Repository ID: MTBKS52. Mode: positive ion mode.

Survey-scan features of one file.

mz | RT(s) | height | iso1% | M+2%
189.035 | 78 | 1.6e1 | - | -
112.043 | 78 | 1.2e1 | - | -
136.061 | 78 | 5.7e1 | - | -
147.080 | 78 | 2.4e1 | - | -
130.051 | 79 | 3.9e1 | - | -
115.039 | 79 | 2.1e1 | - | -
127.035 | 79 | 1.8e1 | - | -
128.951 | 79 | 2.2e1 | - | -
142.965 | 80 | 6.5e0 | - | -
124.037 | 80 | 2.5e1 | - | -
158.959 | 80 | 2.4e1 | - | -
275.985 | 80 | 2.3e1 | - | -
111.028 | 80 | 6.6e0 | - | -
147.074 | 81 | 1.2e1 | - | -
101.025 | 81 | 6.1e0 | - | -
143.031 | 82 | 2.3e1 | - | -
257.943 | 82 | 1.0e1 | - | -
212.949 | 82 | 9.1e0 | - | -
125.023 | 82 | 1.2e1 | - | -
130.967 | 83 | 2.1e1 | - | -
141.013 | 83 | 1.6e1 | - | -
158.963 | 83 | 2.8e1 | - | -
131.037 | 84 | 6.1e0 | - | -
157.010 | 85 | 2.1e1 | - | -
191.012 | 85 | 1.8e1 | - | -
495.020 | 85 | 1.0e1 | - | -
399.947 | 85 | 9.1e0 | - | -
244.981 | 85 | 7.1e0 | - | -
102.048 | 85 | 8.1e0 | - | -
128.951 | 86 | 2.0e1 | - | -
434.961 | 86 | 8.5e0 | - | -
104.051 | 86 | 2.6e1 | - | -
435.941 | 86 | 1.1e1 | - | -
128.946 | 87 | 2.1e1 | - | -
118.082 | 87 | 6.1e0 | - | -
113.965 | 88 | 2.4e1 | - | -
403.976 | 88 | 7.1e0 | - | -
448.953 | 88 | 6.5e0 | - | -
444.963 | 89 | 1.2e1 | - | -
413.074 | 89 | 8.2e0 | - | -
222.056 | 89 | 5.9e1 | - | -
227.014 | 89 | 4.7e1 | - | -
148.059 | 89 | 3.3e1 | - | -
643.150 | 89 | 1.6e1 | - | -
673.156 | 90 | 3.2e1 | - | -
287.969 | 90 | 3.1e1 | - | -
695.889 | 90 | 6.4e0 | - | -
147.027 | 90 | 5.8e1 | - | -
175.024 | 90 | 4.8e1 | - | -
230.986 | 90 | 4.6e1 | - | -
322.583 | 90 | 2.7e1 | - | -
185.005 | 90 | 1.6e1 | - | -
189.033 | 90 | 1.4e1 | - | -
210.060 | 90 | 1.3e1 | - | -
395.980 | 90 | 1.3e1 | - | -
102.089 | 90 | 1.1e1 | - | -
289.976 | 91 | 1.3e1 | - | -
203.051 | 91 | 6.1e0 | - | -
229.151 | 91 | 5.2e1 | - | -
201.952 | 91 | 3.1e1 | - | -
348.066 | 92 | 5.0e1 | - | -
188.090 | 92 | 2.4e1 | - | -
344.914 | 92 | 7.1e0 | - | -
332.123 | 93 | 1.4e1 | - | -
141.957 | 93 | 5.2e1 | - | -
102.089 | 93 | 8.3e0 | - | -
113.961 | 94 | 2.8e1 | - | -
147.071 | 94 | 9.1e0 | - | -
135.942 | 94 | 7.1e0 | - | -
139.964 | 94 | 6.1e0 | - | -
381.072 | 94 | 2.7e1 | - | -
186.956 | 95 | 1.4e1 | - | -
170.080 | 96 | 1.4e1 | - | -
130.966 | 97 | 3.0e1 | - | -
229.971 | 98 | 1.3e1 | - | -
115.039 | 101 | 8.8e0 | - | -
182.078 | 101 | 2.2e1 | - | -
121.062 | 102 | 1.6e1 | - | -
381.072 | 102 | 1.2e1 | - | -
101.020 | 102 | 8.1e0 | - | -
145.953 | 104 | 1.1e1 | - | -
112.957 | 104 | 9.1e0 | - | -
127.036 | 104 | 1.6e1 | - | -
145.923 | 104 | 1.2e1 | - | -
124.046 | 105 | 2.4e1 | - | -
118.944 | 105 | 7.1e0 | - | -
148.061 | 106 | 1.1e1 | - | -
385.074 | 106 | 9.1e0 | - | -
135.940 | 107 | 8.1e0 | - | -
313.562 | 109 | 1.2e1 | - | -
514.114 | 109 | 5.4e1 | - | -
385.077 | 109 | 2.9e1 | - | -
696.061 | 110 | 1.5e1 | - | -
186.951 | 110 | 1.1e1 | - | -
153.069 | 110 | 7.1e0 | - | -
114.972 | 110 | 9.1e0 | - | -
115.039 | 110 | 7.1e0 | - | -
229.150 | 111 | 4.2e1 | - | -
205.029 | 111 | 3.4e1 | - | -
149.026 | 112 | 9.1e0 | - | -
166.059 | 113 | 3.4e1 | - | -
409.080 | 113 | 2.3e1 | - | -
143.951 | 113 | 1.1e1 | - | -
464.186 | 113 | 9.1e0 | - | -
666.050 | 113 | 5.8e1 | - | -
298.562 | 113 | 4.7e1 | - | -
241.150 | 113 | 3.1e1 | - | -
616.158 | 113 | 2.6e1 | - | -
667.069 | 113 | 1.9e1 | - | -
115.963 | 113 | 9.6e0 | - | -
119.047 | 114 | 4.3e1 | - | -
213.977 | 114 | 3.1e1 | - | -
290.978 | 114 | 2.3e1 | - | -
152.054 | 114 | 5.6e1 | - | -
189.955 | 114 | 4.7e1 | - | -
275.560 | 114 | 3.3e1 | - | -
275.007 | 114 | 1.6e1 | - | -
219.044 | 115 | 1.4e1 | - | -
186.954 | 116 | 1.7e1 | - | -
157.043 | 116 | 1.1e1 | - | -
102.053 | 116 | 8.1e0 | - | -
142.046 | 116 | 2.4e1 | - | -
145.931 | 116 | 1.0e1 | - | -
102.008 | 117 | 7.1e0 | - | -
462.239 | 118 | 7.4e0 | - | -
121.064 | 119 | 2.1e1 | - | -
270.100 | 120 | 3.6e1 | - | -
186.947 | 121 | 1.6e1 | - | -
129.040 | 122 | 7.5e0 | - | -
148.057 | 122 | 9.1e0 | - | -
159.968 | 122 | 7.1e0 | - | -
116.066 | 123 | 2.5e1 | - | -
284.097 | 123 | 4.5e1 | - | -
116.070 | 123 | 1.7e1 | - | -
111.014 | 125 | 9.1e0 | - | -
261.136 | 126 | 2.4e1 | 12 | -
334.150 | 128 | 4.8e1 | - | -
130.046 | 129 | 6.1e0 | - | -
268.100 | 130 | 2.0e1 | - | -
230.158 | 130 | 1.3e1 | - | -
117.930 | 130 | 9.1e0 | - | -
123.040 | 131 | 1.2e1 | - | -
348.124 | 131 | 8.6e0 | - | -
348.059 | 131 | 7.1e0 | - | -
261.142 | 132 | 5.2e1 | - | -
114.056 | 132 | 7.7e0 | - | -
145.931 | 132 | 1.4e1 | - | -
481.087 | 133 | 1.1e1 | - | -
114.969 | 133 | 1.3e1 | - | -
130.964 | 134 | 4.1e1 | - | -
157.997 | 135 | 2.8e1 | - | -
182.960 | 136 | 7.5e0 | - | -
100.510 | 136 | 6.2e0 | - | -
130.968 | 137 | 3.7e1 | - | -
115.963 | 138 | 7.7e0 | - | -
154.994 | 138 | 8.9e0 | - | -
356.014 | 139 | 3.3e1 | - | -
538.110 | 139 | 2.9e1 | - | -
102.089 | 139 | 1.0e1 | - | -
130.051 | 139 | 7.1e0 | - | -
102.017 | 140 | 1.0e1 | - | -
186.950 | 140 | 2.3e1 | - | -
388.206 | 140 | 1.2e1 | - | -
111.984 | 140 | 6.1e0 | - | -
117.932 | 142 | 7.1e0 | - | -
111.021 | 142 | 1.7e1 | - | -
145.928 | 142 | 1.4e1 | - | -
140.042 | 142 | 7.8e0 | - | -
186.954 | 143 | 2.8e1 | - | -
314.183 | 143 | 1.9e1 | - | -
271.066 | 144 | 7.1e0 | - | -
179.049 | 145 | 1.3e1 | - | -
110.016 | 145 | 7.1e0 | - | -
141.957 | 145 | 5.1e1 | - | -
115.962 | 145 | 1.2e1 | - | -
321.091 | 146 | 1.3e1 | - | -
111.981 | 146 | 8.1e0 | - | -
128.949 | 146 | 4.3e1 | - | -
145.922 | 147 | 1.2e1 | - | -
114.973 | 147 | 1.2e1 | - | -
102.008 | 148 | 1.3e1 | - | -
102.092 | 148 | 1.0e1 | - | -
156.962 | 148 | 6.4e0 | - | -
130.006 | 148 | 1.1e1 | - | -
102.088 | 148 | 1.1e1 | - | -
247.126 | 149 | 4.1e1 | - | -
303.885 | 150 | 8.1e0 | - | -
116.073 | 150 | 7.1e0 | - | -
247.962 | 151 | 3.1e1 | - | -
189.950 | 151 | 1.5e1 | - | -
112.010 | 151 | 8.1e0 | - | -
281.043 | 151 | 6.1e0 | - | -
186.954 | 152 | 2.6e1 | - | -
171.020 | 152 | 9.1e0 | - | -
117.930 | 153 | 7.1e0 | - | -
168.098 | 154 | 6.1e0 | - | -
452.164 | 154 | 1.4e1 | - | -
111.979 | 155 | 1.5e1 | - | -
130.005 | 156 | 1.3e1 | - | -
219.133 | 156 | 1.0e1 | - | -
434.155 | 157 | 2.2e1 | - | -
117.940 | 157 | 6.2e0 | - | -
130.965 | 158 | 4.7e1 | - | -
102.086 | 159 | 7.4e0 | - | -
158.002 | 159 | 2.8e1 | - | -
422.158 | 159 | 1.7e1 | 29 | -
130.010 | 160 | 1.2e1 | - | -
143.958 | 160 | 9.0e0 | - | -
137.971 | 160 | 6.1e0 | - | -
115.965 | 161 | 1.3e1 | - | -
165.052 | 161 | 1.6e1 | - | -
123.041 | 161 | 1.5e1 | - | -
130.004 | 161 | 1.3e1 | - | -
117.937 | 162 | 8.1e0 | - | -
158.002 | 163 | 3.4e1 | - | -
308.082 | 164 | 4.9e1 | - | -
157.998 | 164 | 2.4e1 | - | -
111.018 | 164 | 2.3e1 | - | -
112.954 | 164 | 1.1e1 | - | -
111.980 | 164 | 8.5e0 | - | -
145.928 | 164 | 1.6e1 | - | -
141.956 | 166 | 4.7e1 | - | -
186.952 | 166 | 2.7e1 | - | -
139.017 | 166 | 8.5e0 | - | -
154.994 | 166 | 8.1e0 | - | -
128.950 | 167 | 4.6e1 | - | -
115.961 | 167 | 1.3e1 | - | -
102.092 | 167 | 9.1e0 | - | -
169.966 | 167 | 7.1e0 | - | -
100.505 | 167 | 1.1e1 | - | -
159.026 | 168 | 3.7e1 | - | -
110.016 | 169 | 1.0e1 | - | -
159.963 | 169 | 8.1e0 | - | -
114.972 | 169 | 1.7e1 | - | -
102.010 | 169 | 1.4e1 | - | -
112.019 | 170 | 8.1e0 | - | -
111.982 | 171 | 1.0e1 | - | -
203.132 | 172 | 4.8e1 | - | -
137.966 | 173 | 8.1e0 | - | -
128.946 | 174 | 3.6e1 | - | -
235.137 | 175 | 3.4e1 | - | -
186.957 | 175 | 2.8e1 | - | -
135.098 | 176 | 2.7e1 | - | -
130.010 | 176 | 1.4e1 | - | -
128.952 | 177 | 3.9e1 | - | -
115.961 | 177 | 1.1e1 | - | -
111.016 | 177 | 2.3e1 | - | -
112.955 | 178 | 1.3e1 | - | -
102.090 | 178 | 1.1e1 | - | -
229.146 | 179 | 1.3e1 | - | -
130.963 | 179 | 4.2e1 | - | -
186.954 | 179 | 3.1e1 | - | -
111.019 | 179 | 1.9e1 | - | -
159.961 | 180 | 8.1e0 | - | -
114.971 | 180 | 1.1e1 | - | -
110.012 | 180 | 8.1e0 | - | -
142.962 | 182 | 6.1e0 | - | -
146.059 | 182 | 1.0e1 | - | -
116.976 | 182 | 7.1e0 | - | -
102.093 | 184 | 1.1e1 | - | -
503.135 | 184 | 8.1e0 | - | -
114.966 | 185 | 1.7e1 | - | -
130.009 | 186 | 1.5e1 | - | -
121.060 | 186 | 6.1e0 | - | -
434.156 | 186 | 9.1e0 | - | -
159.962 | 187 | 1.2e1 | - | -
113.963 | 188 | 5.8e1 | - | -
111.019 | 188 | 1.9e1 | - | -
111.983 | 188 | 1.4e1 | - | -
110.014 | 189 | 1.1e1 | - | -
102.010 | 190 | 1.7e1 | - | -
141.959 | 190 | 4.4e1 | - | -
159.961 | 191 | 1.3e1 | - | -
112.015 | 191 | 9.1e0 | - | -
111.016 | 191 | 1.7e1 | - | -
114.967 | 191 | 1.1e1 | - | -
110.018 | 191 | 1.0e1 | - | -
143.959 | 192 | 7.1e0 | - | -
136.078 | 193 | 7.1e0 | - | -
415.194 | 194 | 9.1e0 | - | -
154.965 | 194 | 8.1e0 | - | -
530.082 | 194 | 6.1e0 | - | -
307.163 | 194 | 4.9e1 | - | -
406.116 | 194 | 2.0e1 | - | -
145.930 | 194 | 1.9e1 | - | -
115.074 | 195 | 9.7e0 | - | -
229.144 | 195 | 6.8e0 | - | -
182.975 | 196 | 1.3e1 | - | -
117.930 | 197 | 1.3e1 | - | -
113.961 | 198 | 4.7e1 | - | -
159.966 | 198 | 1.2e1 | - | -
110.018 | 198 | 9.1e0 | - | -
112.012 | 199 | 1.2e1 | - | -
169.981 | 199 | 8.0e0 | - | -
115.964 | 199 | 1.4e1 | - | -
130.965 | 200 | 4.8e1 | - | -
209.149 | 201 | 9.1e0 | - | -
114.968 | 201 | 9.1e0 | - | -
100.505 | 201 | 7.1e0 | - | -
102.090 | 202 | 9.1e0 | - | -
169.976 | 203 | 1.0e1 | - | -
112.961 | 204 | 1.3e1 | - | -
158.001 | 205 | 3.1e1 | - | -
100.509 | 205 | 7.1e0 | - | -
111.019 | 205 | 2.3e1 | - | -
111.016 | 206 | 2.9e1 | - | -
147.044 | 206 | 2.2e1 | - | -
115.967 | 206 | 9.6e0 | - | -
339.096 | 206 | 7.1e0 | - | -
110.017 | 207 | 1.0e1 | - | -
115.960 | 208 | 1.3e1 | - | -
157.998 | 208 | 2.5e1 | - | -
611.148 | 211 | 5.1e1 | - | -
145.929 | 211 | 1.2e1 | - | -
100.505 | 211 | 1.0e1 | - | -
110.017 | 212 | 1.1e1 | - | -
130.155 | 212 | 7.1e0 | - | -
102.012 | 213 | 2.0e1 | - | -
163.092 | 213 | 2.0e1 | - | -
111.975 | 213 | 1.2e1 | - | -
143.960 | 213 | 6.1e0 | - | -
117.090 | 214 | 2.5e1 | - | -
109.064 | 214 | 6.9e0 | - | -
102.091 | 215 | 1.2e1 | - | -
141.956 | 216 | 4.1e1 | - | -
607.590 | 217 | 4.8e1 | - | -
1215.177 | 217 | 4.1e1 | - | -
634.038 | 217 | 3.4e1 | - | -
597.135 | 217 | 2.8e1 | - | -
681.057 | 217 | 2.3e1 | - | -
338.540 | 217 | 2.2e1 | - | -
318.027 | 217 | 2.0e1 | - | -
629.124 | 217 | 1.1e1 | - | -
608.084 | 218 | 3.5e1 | - | -
128.950 | 218 | 4.9e1 | - | -
436.168 | 218 | 3.3e1 | - | -
115.964 | 218 | 9.1e0 | - | -
369.117 | 219 | 9.1e0 | - | -
177.050 | 220 | 5.0e1 | - | -
112.012 | 220 | 1.3e1 | - | -
467.114 | 221 | 5.3e1 | - | -
449.094 | 221 | 4.2e1 | - | -
159.957 | 221 | 7.1e0 | - | -
145.925 | 222 | 1.6e1 | - | -
158.001 | 222 | 3.0e1 | - | -
111.978 | 222 | 1.6e1 | - | -
102.014 | 223 | 1.2e1 | - | -
128.948 | 224 | 3.9e1 | - | -
169.975 | 224 | 1.0e1 | - | -
255.121 | 224 | 1.7e1 | - | -
130.011 | 224 | 1.1e1 | - | -
110.015 | 225 | 1.5e1 | - | -
728.178 | 225 | 6.1e0 | - | -
186.954 | 226 | 2.4e1 | - | -
141.954 | 226 | 3.8e1 | - | -
406.163 | 227 | 5.0e1 | - | -
596.164 | 228 | 3.7e1 | - | -
925.604 | 228 | 1.3e1 | - | -
678.068 | 228 | 1.2e1 | - | -
1794.313 | 228 | 3.0e1 | 92 | -
1185.242 | 228 | 2.0e1 | - | -
683.056 | 229 | 1.9e1 | - | -
565.130 | 229 | 1.5e1 | - | -
633.060 | 229 | 6.8e0 | - | -
680.047 | 229 | 5.8e1 | 67 | -
635.057 | 229 | 5.0e1 | - | -
318.027 | 229 | 2.5e1 | - | -
925.120 | 229 | 9.1e0 | - | -
207.068 | 229 | 7.0e0 | - | -
727.189 | 231 | 2.8e1 | - | -
100.506 | 231 | 6.1e0 | - | -
111.981 | 232 | 1.3e1 | - | -
636.063 | 232 | 1.7e1 | - | -
599.095 | 232 | 1.1e1 | - | -
110.015 | 232 | 8.2e0 | - | -
600.093 | 233 | 2.4e1 | - | -
599.587 | 233 | 1.7e1 | - | -
145.924 | 233 | 6.1e0 | - | -
1145.279 | 234 | 3.9e1 | - | -
588.114 | 234 | 1.6e1 | - | -
233.081 | 234 | 5.2e1 | - | -
618.049 | 234 | 3.2e1 | - | -
593.088 | 234 | 1.2e1 | - | -
102.091 | 234 | 1.0e1 | - | -
349.130 | 234 | 1.0e1 | - | -
114.962 | 234 | 8.1e0 | - | -
209.150 | 235 | 4.5e1 | - | -
635.099 | 236 | 2.8e1 | - | -
385.113 | 236 | 2.3e1 | - | -
627.131 | 236 | 3.3e1 | - | -
333.030 | 236 | 2.8e1 | - | -
628.143 | 236 | 1.3e1 | - | -
545.026 | 237 | 2.6e1 | - | -
663.059 | 237 | 2.0e1 | - | -
664.555 | 237 | 1.6e1 | - | -
625.141 | 237 | 1.0e1 | - | -
186.952 | 238 | 2.9e1 | - | -
113.963 | 239 | 5.7e1 | - | -
177.055 | 239 | 1.2e1 | - | -
112.958 | 239 | 1.1e1 | - | -
